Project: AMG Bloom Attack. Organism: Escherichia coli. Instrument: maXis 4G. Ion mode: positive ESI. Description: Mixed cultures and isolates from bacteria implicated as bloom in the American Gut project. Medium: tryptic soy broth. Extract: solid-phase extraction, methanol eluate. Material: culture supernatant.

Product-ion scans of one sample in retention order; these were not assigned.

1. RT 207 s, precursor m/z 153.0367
strong (>30%): 153.0368
medium (5-30%): 84.0442 121.0212 123.0388 135.0292
weak (<5%): 110.0332 111.9571 122.0289 124.0432

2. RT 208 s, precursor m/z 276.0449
strong (>30%): 149.9952 274.1577
medium (5-30%): 84.0384 132.9766 133.9748 146.0184 150.9942 158.0288 179.9995 228.0589 231.9510 233.0252 234.0184 264.0158

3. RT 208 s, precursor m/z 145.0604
strong (>30%): 89.0194 145.0598
medium (5-30%): 75.0115 83.0474 84.9242 87.0057 97.0617 101.0176 103.0294 107.0250 109.0534 121.9676
weak (<5%): 100.9476 105.0113

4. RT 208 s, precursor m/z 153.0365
strong (>30%): 135.0334 153.0374
medium (5-30%): 97.9492 115.9528 116.9732 119.0169 123.0160 123.0376 124.0572 126.0050
weak (<5%): 97.0378 108.0185 109.0180 127.0583

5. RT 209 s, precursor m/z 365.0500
strong (>30%): 148.0120 241.9778 363.0157 365.0475
medium (5-30%): 130.0075 149.0152 177.0208 242.9861 265.0113 266.0184 316.9705 324.0258 361.3853 363.0544

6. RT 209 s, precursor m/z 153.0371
strong (>30%): 123.0377 153.0371
medium (5-30%): 97.9472 106.9455 110.0379 111.0078 115.9499 120.0174 124.0412 135.0319 137.9865 138.9578
weak (<5%): 90.9002 113.9137

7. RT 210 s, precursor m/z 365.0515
strong (>30%): 148.0134 363.0158 365.0524
medium (5-30%): 86.0619 93.9888 195.0293 197.0410 218.9948 241.9498 241.9785 252.0136 266.0183 321.0201 322.1206

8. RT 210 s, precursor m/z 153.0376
strong (>30%): 123.0392 135.0348 153.0386
medium (5-30%): 96.9837 97.9492 124.0095 136.0340 138.0044
weak (<5%): 107.0131 110.0344 115.9328 122.0308 133.0205

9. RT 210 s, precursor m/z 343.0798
strong (>30%): 86.0588 116.0180 118.0366 132.0468 184.0556 239.9781 240.1292 267.9613 335.0098
medium (5-30%): 119.0354 139.9896 221.9740 241.1399 336.0167

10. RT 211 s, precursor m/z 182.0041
strong (>30%): 182.0037
medium (5-30%): 88.8901 114.9141 137.0766 147.0233 152.9558 153.0733 155.0520 158.1951 159.9044 162.9917 163.0172 165.0350 169.9952

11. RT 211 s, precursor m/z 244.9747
strong (>30%): 120.0297 244.9768
medium (5-30%): 98.0195 110.0249 118.0368 130.9432 132.0178 145.0045 154.0080 174.0513 181.0217 198.0416 211.0468 233.0291

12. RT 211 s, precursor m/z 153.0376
strong (>30%): 135.0378 153.0378
medium (5-30%): 98.9917 100.9886 109.0312 113.9884 116.9946 118.0015 123.0410 129.0074 134.9975 136.0077 137.9607 138.0119
